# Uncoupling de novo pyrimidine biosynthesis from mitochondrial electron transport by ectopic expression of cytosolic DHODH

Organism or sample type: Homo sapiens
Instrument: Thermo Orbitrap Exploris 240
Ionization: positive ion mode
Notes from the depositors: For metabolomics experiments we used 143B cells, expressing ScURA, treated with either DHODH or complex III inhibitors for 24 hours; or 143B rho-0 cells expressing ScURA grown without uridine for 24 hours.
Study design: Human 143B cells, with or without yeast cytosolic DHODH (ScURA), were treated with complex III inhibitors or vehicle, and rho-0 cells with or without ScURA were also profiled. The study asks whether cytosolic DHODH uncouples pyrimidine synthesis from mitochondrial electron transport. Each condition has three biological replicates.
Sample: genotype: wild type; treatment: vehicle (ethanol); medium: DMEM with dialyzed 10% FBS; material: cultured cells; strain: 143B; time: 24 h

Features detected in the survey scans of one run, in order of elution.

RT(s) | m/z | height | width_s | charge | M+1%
94 | 240.142 | 5.5e5 | 4 | - | -
94 | 311.185 | 5.4e5 | 4 | - | -
94 | 478.108 | 5.3e5 | 4 | - | -
94 | 182.118 | 5.0e5 | 4 | - | -
94 | 168.138 | 4.4e5 | 4 | - | -
94 | 200.128 | 4.2e5 | 6 | - | -
94 | 153.091 | 3.9e5 | 11 | - | -
94 | 185.117 | 3.9e5 | 14 | - | -
94 | 295.165 | 3.9e5 | 3 | - | -
94 | 219.113 | 3.8e5 | 8 | - | -
94 | 168.102 | 3.8e5 | 5 | - | -
94 | 142.123 | 3.7e5 | 5 | - | -
94 | 216.123 | 3.7e5 | 5 | - | -
94 | 248.149 | 3.6e5 | 4 | - | -
94 | 228.123 | 3.6e5 | 4 | - | -
94 | 212.128 | 3.5e5 | 4 | - | -
94 | 202.086 | 3.0e5 | 7 | - | -
94 | 414.333 | 2.7e5 | 5 | - | -
94 | 242.139 | 2.6e5 | 6 | - | -
94 | 289.212 | 2.5e5 | 6 | - | -
94 | 191.107 | 2.5e5 | 4 | - | -
94 | 226.108 | 2.3e5 | 5 | - | -
94 | 275.197 | 2.3e5 | 4 | - | -
94 | 327.228 | 2.2e5 | 4 | - | -
94 | 246.134 | 2.2e5 | 7 | - | -
94 | 214.107 | 2.2e5 | 4 | - | -
94 | 199.097 | 2.1e5 | 15 | - | -
94 | 222.113 | 2.1e5 | 6 | - | -
94 | 257.150 | 2.0e5 | 6 | - | -
94 | 274.165 | 2.0e5 | 12 | - | -
94 | 261.121 | 1.8e5 | 14 | - | -
94 | 240.123 | 1.7e5 | 5 | - | -
94 | 133.086 | 1.7e5 | 9 | - | -
94 | 155.070 | 1.6e5 | 6 | - | -
94 | 107.086 | 1.6e5 | 17 | - | -
94 | 166.086 | 1.6e5 | 8 | - | -
94 | 146.096 | 1.6e5 | 9 | - | -
94 | 126.091 | 1.4e5 | 6 | - | -
94 | 154.123 | 1.4e5 | 8 | - | -
94 | 151.075 | 1.3e5 | 4 | - | -
94 | 127.075 | 1.3e5 | 5 | - | -
94 | 181.086 | 1.2e5 | 13 | - | -
94 | 178.086 | 1.2e5 | 11 | - | -
94 | 139.112 | 1.1e5 | 16 | - | -
94 | 258.134 | 1.1e5 | 7 | - | -
94 | 140.107 | 1.0e5 | 7 | - | -
95 | 160.133 | 1.1e6 | 5 | - | -
95 | 165.076 | 9.5e5 | 5 | - | -
95 | 194.118 | 6.6e5 | 32 | - | -
95 | 882.736 | 4.8e5 | 3 | - | -
95 | 233.186 | 4.6e5 | 3 | - | -
95 | 388.196 | 4.1e5 | 4 | - | -
95 | 189.123 | 3.9e5 | 4 | - | -
95 | 210.110 | 3.8e5 | 4 | - | -
95 | 204.123 | 3.5e5 | 7 | - | -
95 | 302.160 | 3.5e5 | 5 | - | -
95 | 152.107 | 3.1e5 | 6 | - | -
95 | 291.192 | 2.4e5 | 3 | - | -
95 | 882.666 | 2.0e5 | 5 | - | -
95 | 208.133 | 1.8e5 | 8 | - | -
95 | 125.096 | 1.7e5 | 5 | - | -
95 | 72.081 | 1.5e5 | 38 | - | -
95 | 121.065 | 1.5e5 | 6 | - | -
95 | 234.134 | 1.3e5 | 12 | - | -
96 | 323.089 | 2.5e5 | 8 | - | -
96 | 158.096 | 2.3e5 | 11 | - | -
96 | 219.134 | 2.1e5 | 6 | - | -
96 | 235.080 | 1.9e5 | 33 | - | -
96 | 116.071 | 1.3e5 | 26 | - | -
96 | 401.195 | 9.9e4 | 6 | - | -
97 | 174.112 | 4.7e5 | 9 | - | -
97 | 156.102 | 4.6e5 | 10 | - | -
97 | 250.051 | 4.5e5 | 25 | - | -
97 | 156.981 | 3.0e5 | 13 | - | -
97 | 375.099 | 2.6e5 | 7 | - | -
97 | 216.067 | 2.1e5 | 27 | - | -
97 | 144.982 | 1.7e5 | 27 | - | -
97 | 241.180 | 7.6e4 | 13 | - | -
98 | 74.096 | 5.7e5 | 26 | - | -
98 | 168.123 | 1.8e5 | 28 | - | -
98 | 220.935 | 8.1e4 | 18 | - | -
98 | 219.170 | 8.1e4 | 7 | - | -
98 | 252.144 | 7.6e4 | 19 | - | -
99 | 151.097 | 8.3e5 | 32 | 1 | 8
99 | 173.128 | 2.1e5 | 12 | - | -
99 | 212.090 | 1.5e5 | 9 | - | -
99 | 146.980 | 7.1e4 | 23 | - | -
99 | 410.041 | 7.9e4 | 18 | - | -
99 | 206.139 | 7.4e4 | 13 | - | -
100 | 172.097 | 9.2e5 | 13 | 1 | 12
100 | 156.081 | 4.2e5 | 9 | 1 | 10
100 | 146.165 | 3.0e5 | 23 | - | -
100 | 113.107 | 1.5e5 | 39 | - | -
100 | 102.091 | 1.3e5 | 26 | - | -
100 | 399.028 | 1.3e5 | 27 | - | -
100 | 213.094 | 1.1e5 | 6 | - | -
100 | 142.086 | 9.9e4 | 22 | - | -
100 | 70.065 | 8.3e4 | 27 | - | -
101 | 258.074 | 1.2e5 | 10 | - | -
101 | 227.175 | 9.9e4 | 10 | - | -
101 | 176.971 | 8.1e4 | 16 | - | -
102 | 355.064 | 7.0e5 | 11 | 1 | 19
102 | 184.097 | 2.7e5 | 11 | - | -
102 | 134.081 | 1.9e5 | 16 | - | -
102 | 114.094 | 1.3e5 | 8 | - | -
102 | 114.089 | 1.2e5 | 7 | - | -
103 | 130.086 | 3.3e5 | 44 | - | -
103 | 168.069 | 2.0e5 | 4 | - | -
103 | 178.107 | 1.7e5 | 33 | - | -
103 | 160.076 | 1.6e5 | 13 | - | -
103 | 167.154 | 1.5e5 | 31 | - | -
103 | 156.991 | 1.4e5 | 17 | - | -
103 | 212.102 | 1.2e5 | 19 | - | -
103 | 210.197 | 9.5e4 | 38 | - | -
103 | 436.342 | 7.9e4 | 7 | - | -
104 | 202.107 | 6.2e5 | 9 | - | -
104 | 264.082 | 1.3e5 | 13 | - | -
104 | 213.095 | 1.0e5 | 15 | - | -
104 | 509.185 | 9.8e4 | 12 | - | -
105 | 453.188 | 1.9e5 | 11 | - | -
105 | 212.090 | 1.3e5 | 13 | - | -
105 | 255.196 | 6.8e4 | 64 | - | -
106 | 124.039 | 8.8e5 | 8 | 1 | 8
106 | 445.165 | 1.9e5 | 30 | - | -
106 | 144.066 | 8.9e4 | 15 | - | -
107 | 161.092 | 2.6e5 | 11 | - | -
107 | 139.050 | 7.0e4 | 18 | - | -
109 | 110.060 | 1.5e5 | 14 | - | -
109 | 271.075 | 1.0e5 | 20 | - | -
109 | 100.039 | 1.0e5 | 24 | - | -
109 | 162.076 | 8.2e4 | 8 | - | -
110 | 167.093 | 2.3e5 | 14 | - | -
110 | 354.036 | 8.8e4 | 21 | - | -
111 | 236.073 | 9.4e4 | 36 | - | -
113 | 128.954 | 2.4e5 | 36 | - | -
113 | 166.975 | 9.2e4 | 32 | - | -
113 | 212.033 | 1.5e5 | 35 | - | -
113 | 256.059 | 1.0e5 | 33 | - | -
114 | 296.052 | 1.1e5 | 30 | - | -
114 | 877.805 | 9.0e4 | 42 | - | -
115 | 62.982 | 8.0e4 | 35 | - | -
116 | 319.055 | 7.0e4 | 39 | - | -
117 | 876.802 | 1.5e5 | 34 | - | -
118 | 123.055 | 9.1e5 | 25 | - | -
123 | 85.076 | 3.3e5 | 4 | - | -
123 | 74.060 | 3.2e5 | 4 | - | -
123 | 103.087 | 2.0e5 | 4 | - | -
123 | 98.071 | 1.5e5 | 5 | - | -
131 | 85.076 | 5.3e5 | 4 | - | -
131 | 103.087 | 1.8e5 | 4 | - | -
131 | 98.071 | 1.0e5 | 4 | - | -
136 | 90.055 | 1.2e5 | 42 | - | -
140 | 123.055 | 9.9e5 | 7 | - | -
142 | 85.076 | 4.9e5 | 6 | - | -
142 | 272.258 | 1.9e5 | 24 | - | -
142 | 98.071 | 1.8e5 | 4 | - | -
142 | 101.071 | 1.5e5 | 4 | - | -
142 | 680.481 | 9.7e4 | 30 | - | -
142 | 381.188 | 8.0e4 | 8 | - | -
142 | 331.202 | 7.8e4 | 64 | - | -
143 | 332.331 | 6.8e5 | 8 | 1 | 21
143 | 118.086 | 6.1e5 | 19 | - | -
143 | 261.121 | 3.8e5 | 8 | 1 | 12
143 | 367.173 | 3.8e5 | 5 | - | -
143 | 96.044 | 2.6e5 | 10 | - | -
143 | 284.197 | 2.5e5 | 8 | 1 | 15
143 | 283.122 | 1.6e5 | 5 | - | -
143 | 313.176 | 1.4e5 | 18 | - | -
143 | 214.253 | 1.3e5 | 15 | - | -
143 | 156.138 | 1.2e5 | 7 | - | -
143 | 262.144 | 1.2e5 | 7 | - | -
143 | 193.134 | 1.2e5 | 9 | - | -
143 | 399.213 | 1.2e5 | 6 | - | -
143 | 388.254 | 1.0e5 | 27 | - | -
143 | 383.218 | 8.6e4 | 26 | - | -
143 | 227.175 | 8.1e4 | 8 | - | -
143 | 336.181 | 7.5e4 | 19 | - | -
143 | 240.171 | 7.2e4 | 10 | - | -
144 | 326.208 | 1.2e6 | 4 | - | -
144 | 120.066 | 1.1e6 | 4 | - | -
144 | 202.180 | 1.1e6 | 4 | 1 | 10
144 | 232.154 | 7.8e5 | 3 | - | -
144 | 144.066 | 7.7e5 | 3 | - | -
144 | 122.096 | 7.6e5 | 5 | 1 | 7
144 | 173.128 | 7.2e5 | 4 | - | -
144 | 226.144 | 6.8e5 | 3 | - | -
144 | 202.144 | 5.5e5 | 3 | - | -
144 | 248.149 | 4.6e5 | 3 | - | -
144 | 357.213 | 4.5e5 | 4 | - | -
144 | 295.165 | 4.2e5 | 4 | 1 | 21
144 | 330.202 | 4.0e5 | 4 | - | -
144 | 316.187 | 3.9e5 | 3 | - | -
144 | 299.094 | 3.7e5 | 3 | - | -
144 | 263.139 | 3.3e5 | 4 | - | -
144 | 214.144 | 3.2e5 | 4 | - | -
144 | 267.134 | 3.2e5 | 3 | - | -
144 | 152.107 | 3.0e5 | 3 | - | -
144 | 182.118 | 2.9e5 | 4 | - | -
144 | 312.192 | 2.7e5 | 4 | - | -
144 | 237.123 | 2.7e5 | 4 | - | -
144 | 142.086 | 2.5e5 | 5 | - | -
144 | 260.149 | 2.5e5 | 5 | - | -
144 | 200.128 | 2.5e5 | 4 | - | -
144 | 132.102 | 2.2e5 | 5 | - | -
144 | 230.139 | 2.2e5 | 6 | - | -
144 | 116.107 | 2.1e5 | 5 | - | -
144 | 223.108 | 2.1e5 | 3 | - | -
144 | 228.123 | 2.0e5 | 4 | - | -
144 | 212.128 | 2.0e5 | 4 | - | -
144 | 194.081 | 2.0e5 | 4 | - | -
144 | 172.133 | 1.8e5 | 5 | - | -
144 | 102.055 | 1.8e5 | 6 | - | -
144 | 89.071 | 1.8e5 | 4 | - | -
144 | 198.149 | 1.7e5 | 5 | - | -
144 | 225.196 | 1.7e5 | 23 | - | -
144 | 126.091 | 1.6e5 | 4 | - | -
144 | 314.181 | 1.6e5 | 4 | - | -
144 | 217.155 | 1.6e5 | 5 | - | -
144 | 136.062 | 1.6e5 | 4 | - | -
144 | 400.244 | 1.4e5 | 29 | - | -
144 | 186.112 | 1.4e5 | 5 | - | -
144 | 180.102 | 1.4e5 | 5 | - | -
144 | 196.133 | 1.4e5 | 5 | - | -
144 | 206.139 | 1.4e5 | 4 | - | -
144 | 342.203 | 1.4e5 | 6 | - | -
144 | 232.118 | 1.3e5 | 6 | - | -
144 | 186.076 | 1.3e5 | 5 | - | -
144 | 209.154 | 1.3e5 | 5 | - | -
144 | 154.086 | 1.2e5 | 5 | - | -
144 | 216.159 | 1.1e5 | 5 | - | -
144 | 211.107 | 1.1e5 | 3 | - | -
144 | 242.139 | 1.1e5 | 4 | - | -
144 | 383.229 | 1.1e5 | 4 | - | -
144 | 127.087 | 1.0e5 | 7 | - | -
144 | 246.134 | 9.6e4 | 6 | - | -
144 | 213.123 | 9.4e4 | 4 | - | -
144 | 217.107 | 9.3e4 | 53 | - | -
144 | 83.060 | 8.9e4 | 73 | - | -
144 | 230.175 | 8.6e4 | 6 | - | -
144 | 311.185 | 8.5e4 | 6 | - | -
144 | 187.096 | 8.5e4 | 6 | - | -
144 | 316.285 | 8.2e4 | 7 | - | -
144 | 86.097 | 7.8e4 | 5 | - | -
144 | 365.207 | 7.6e4 | 25 | - | -
144 | 197.129 | 7.5e4 | 7 | - | -
144 | 91.054 | 7.2e4 | 18 | - | -
144 | 392.218 | 7.1e4 | 7 | - | -
144 | 224.128 | 6.8e4 | 6 | - | -
145 | 124.059 | 9.0e5 | 4 | - | -
145 | 204.123 | 8.0e5 | 5 | - | -
145 | 223.118 | 7.2e5 | 4 | 1 | 13
145 | 210.110 | 6.7e5 | 4 | - | -
145 | 148.043 | 6.5e5 | 4 | - | -
145 | 244.154 | 5.2e5 | 4 | - | -
145 | 176.038 | 4.9e5 | 4 | - | -
145 | 215.139 | 3.7e5 | 9 | - | -
145 | 286.176 | 3.2e5 | 4 | - | -
145 | 250.129 | 3.2e5 | 4 | - | -
145 | 294.145 | 2.9e5 | 4 | - | -
145 | 153.091 | 2.9e5 | 4 | - | -
145 | 509.185 | 2.8e5 | 4 | - | -
145 | 204.087 | 2.8e5 | 4 | - | -
145 | 537.152 | 2.7e5 | 4 | - | -
145 | 281.150 | 2.6e5 | 4 | - | -
145 | 198.113 | 2.5e5 | 4 | - | -
145 | 414.333 | 2.5e5 | 5 | - | -
145 | 142.123 | 2.3e5 | 3 | - | -
145 | 214.107 | 2.2e5 | 4 | - | -
145 | 159.113 | 2.1e5 | 4 | - | -
145 | 216.123 | 2.0e5 | 4 | - | -
145 | 253.128 | 1.9e5 | 4 | - | -
145 | 197.103 | 1.8e5 | 4 | - | -
145 | 208.133 | 1.6e5 | 4 | - | -
145 | 253.119 | 1.5e5 | 4 | - | -
145 | 263.096 | 1.4e5 | 4 | - | -
145 | 166.086 | 1.3e5 | 8 | - | -
145 | 171.102 | 1.3e5 | 6 | - | -
145 | 212.092 | 1.2e5 | 6 | - | -
145 | 97.040 | 1.2e5 | 5 | - | -
145 | 245.100 | 1.2e5 | 4 | - | -
145 | 227.128 | 1.0e5 | 6 | - | -
145 | 369.213 | 9.0e4 | 4 | - | -
145 | 231.170 | 9.0e4 | 4 | - | -
145 | 158.118 | 7.5e4 | 7 | - | -
145 | 244.264 | 7.3e4 | 10 | - | -
146 | 118.086 | 1.0e6 | 4 | 1 | 6
146 | 478.108 | 8.8e5 | 6 | 1 | 17
146 | 190.107 | 7.5e5 | 18 | - | -
146 | 219.134 | 5.4e5 | 11 | 1 | 9
146 | 69.045 | 4.3e5 | 4 | - | -
146 | 260.161 | 3.9e5 | 12 | 1 | 15
146 | 316.129 | 1.4e5 | 5 | - | -
146 | 172.097 | 1.4e5 | 11 | - | -
146 | 494.082 | 1.3e5 | 4 | - | -
146 | 169.058 | 1.1e5 | 4 | - | -
146 | 252.109 | 1.0e5 | 5 | - | -
146 | 194.085 | 8.9e5 | 17 | - | -
146 | 234.134 | 1.4e5 | 9 | - | -
146 | 274.274 | 1.1e5 | 11 | - | -
146 | 269.161 | 9.3e4 | 9 | - | -
147 | 209.102 | 1.4e5 | 7 | - | -
147 | 282.142 | 1.3e5 | 10 | - | -
147 | 246.170 | 1.2e5 | 8 | - | -
147 | 500.090 | 8.9e4 | 5 | - | -
147 | 140.071 | 7.6e4 | 12 | - | -
147 | 196.986 | 6.8e4 | 5 | - | -
148 | 146.027 | 2.6e5 | 7 | - | -
148 | 139.050 | 2.1e5 | 7 | - | -
148 | 280.129 | 8.0e4 | 11 | - | -
149 | 118.086 | 9.8e5 | 8 | - | -
149 | 150.055 | 6.3e5 | 9 | 1 | 9
151 | 128.954 | 1.4e5 | 21 | - | -
151 | 369.152 | 1.2e5 | 13 | - | -
153 | 156.102 | 9.3e5 | 11 | 1 | 10
154 | 174.112 | 8.5e5 | 7 | 1 | 9
154 | 196.094 | 2.4e5 | 10 | - | -
154 | 212.033 | 9.1e4 | 20 | - | -
155 | 139.075 | 1.0e5 | 13 | - | -
155 | 219.170 | 9.3e4 | 9 | - | -
155 | 128.107 | 8.0e4 | 19 | - | -
160 | 232.154 | 2.1e5 | 12 | 1 | 16
160 | 220.111 | 2.3e5 | 7 | - | -
161 | 103.087 | 5.5e5 | 6 | - | -
161 | 101.071 | 1.9e5 | 5 | - | -
161 | 112.087 | 9.1e4 | 18 | - | -
162 | 481.212 | 8.7e4 | 16 | - | -
163 | 377.146 | 2.4e5 | 14 | - | -
163 | 194.118 | 2.2e5 | 23 | - | -
163 | 399.128 | 1.1e5 | 14 | - | -
166 | 243.103 | 7.7e5 | 20 | - | -
166 | 258.074 | 4.3e5 | 21 | - | -
166 | 475.170 | 2.0e5 | 23 | - | -
166 | 220.107 | 1.5e5 | 8 | - | -
166 | 505.175 | 1.2e5 | 21 | - | -
167 | 461.211 | 7.1e5 | 16 | 1 | 22
167 | 483.193 | 2.6e5 | 15 | - | -
167 | 90.055 | 1.4e5 | 11 | - | -
167 | 240.144 | 1.2e5 | 21 | - | -
167 | 405.200 | 7.3e4 | 5 | - | -
168 | 220.125 | 4.5e5 | 21 | - | -
168 | 453.188 | 4.1e5 | 23 | - | -
169 | 264.082 | 5.0e5 | 23 | 1 | 14
169 | 150.112 | 1.2e5 | 31 | - | -
170 | 221.115 | 2.5e5 | 19 | 1 | 10
170 | 98.024 | 7.6e4 | 7 | - | -
171 | 184.097 | 5.6e5 | 21 | 1 | 10
171 | 244.104 | 8.0e4 | 17 | - | -
172 | 480.232 | 8.3e4 | 9 | - | -
173 | 304.074 | 1.2e5 | 24 | - | -
174 | 306.122 | 1.4e5 | 25 | - | -
174 | 175.108 | 8.2e4 | 15 | - | -
174 | 454.192 | 7.5e4 | 21 | - | -
175 | 194.085 | 8.4e5 | 22 | - | -
175 | 220.127 | 2.5e5 | 20 | - | -
175 | 220.105 | 7.4e4 | 8 | - | -
175 | 220.133 | 8.7e4 | 16 | - | -
176 | 90.055 | 1.3e5 | 10 | - | -
176 | 237.185 | 7.1e4 | 52 | - | -
177 | 269.101 | 2.5e5 | 15 | - | -
177 | 268.096 | 9.7e4 | 12 | - | -
177 | 332.186 | 9.3e4 | 111 | - | -
177 | 268.113 | 9.0e4 | 10 | - | -
179 | 220.122 | 7.5e5 | 4 | - | -
180 | 327.106 | 9.3e4 | 16 | - | -
182 | 479.192 | 3.9e5 | 18 | 1 | 20
182 | 162.076 | 3.1e5 | 21 | - | -
182 | 268.094 | 8.8e4 | 16 | - | -
182 | 270.108 | 8.2e4 | 16 | - | -
182 | 461.182 | 7.1e4 | 19 | - | -
183 | 120.081 | 4.6e5 | 7 | - | -
183 | 144.065 | 7.6e4 | 22 | - | -
185 | 354.120 | 4.9e5 | 25 | 1 | 11
185 | 205.118 | 1.6e5 | 20 | - | -
185 | 268.114 | 7.3e4 | 10 | - | -
186 | 142.086 | 1.5e5 | 37 | - | -
186 | 240.144 | 1.1e5 | 19 | - | -
186 | 212.090 | 8.9e4 | 14 | - | -
187 | 355.113 | 1.4e5 | 25 | 1 | 21
187 | 376.102 | 1.3e5 | 28 | - | -
189 | 397.081 | 1.8e5 | 26 | - | -
189 | 218.139 | 9.9e4 | 24 | - | -
189 | 250.043 | 6.9e4 | 27 | - | -
189 | 309.127 | 9.0e4 | 25 | - | -
189 | 391.073 | 8.5e4 | 27 | - | -
190 | 375.099 | 6.7e5 | 28 | - | -
190 | 268.127 | 7.1e4 | 46 | - | -
191 | 120.081 | 1.0e6 | 8 | - | -
191 | 586.187 | 9.7e4 | 29 | 1 | 27
192 | 136.062 | 3.1e5 | 18 | - | -
192 | 246.145 | 1.6e5 | 52 | - | -
192 | 160.097 | 9.3e4 | 30 | - | -
193 | 96.045 | 9.2e4 | 19 | - | -
196 | 167.090 | 9.4e5 | 10 | - | -
197 | 100.039 | 8.9e4 | 92 | - | -
198 | 85.076 | 1.1e6 | 4 | - | -
198 | 194.085 | 1.1e6 | 18 | - | -
198 | 103.087 | 4.5e5 | 4 | - | -
198 | 98.071 | 2.7e5 | 6 | - | -
198 | 101.071 | 1.4e5 | 5 | - | -
199 | 253.118 | 7.0e4 | 18 | - | -
